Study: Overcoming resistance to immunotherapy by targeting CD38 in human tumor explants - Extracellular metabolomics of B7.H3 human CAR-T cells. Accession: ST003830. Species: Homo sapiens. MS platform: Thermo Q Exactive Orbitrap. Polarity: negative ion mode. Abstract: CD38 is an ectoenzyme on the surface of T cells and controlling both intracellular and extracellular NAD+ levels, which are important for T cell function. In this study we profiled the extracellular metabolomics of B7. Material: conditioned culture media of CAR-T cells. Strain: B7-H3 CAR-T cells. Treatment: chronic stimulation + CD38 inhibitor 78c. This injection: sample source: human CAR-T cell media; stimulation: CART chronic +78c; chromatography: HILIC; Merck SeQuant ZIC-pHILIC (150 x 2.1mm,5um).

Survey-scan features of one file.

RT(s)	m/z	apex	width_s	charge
1081	913.680	5.0e5	7	-
1081	641.282	4.5e5	9	2
1081	774.730	4.4e5	8	-
1081	188.930	3.3e5	7	-
1081	100.982	3.2e5	14	-
1081	200.957	3.0e5	14	-
1081	708.756	2.7e5	5	-
1081	145.979	2.7e5	11	-
1082	595.783	1.6e6	6	-
1082	701.750	1.5e6	7	1
1082	754.733	1.5e6	5	-
1082	668.763	1.2e6	10	-
1082	807.715	8.2e5	5	-
1082	376.370	8.0e5	8	-
1082	670.761	7.2e5	5	-
1082	818.715	5.1e5	6	-
1082	542.801	4.3e5	5	-
1082	880.693	4.1e5	5	-
1082	815.701	3.8e5	7	-
1082	940.657	2.9e5	6	-
1082	312.892	2.8e5	9	-
1083	500.823	1.9e6	8	-
1083	962.640	1.6e6	6	-
1083	648.766	1.5e6	8	-
1083	575.788	1.5e6	8	-
1083	656.753	1.1e6	6	1
1083	742.721	1.0e6	6	-
1083	302.890	9.8e5	9	-
1083	709.737	9.7e5	6	-
1083	795.706	8.7e5	6	-
1083	162.954	7.5e5	7	-
1083	417.343	6.8e5	9	-
1083	682.256	4.2e5	6	2
1083	712.753	3.7e5	5	-
1083	496.825	3.5e5	8	-
1083	550.787	3.1e5	5	-
1083	180.938	3.0e5	16	-
1083	896.666	2.7e5	7	-
1083	606.788	2.4e5	7	-
1084	750.711	2.3e6	8	-
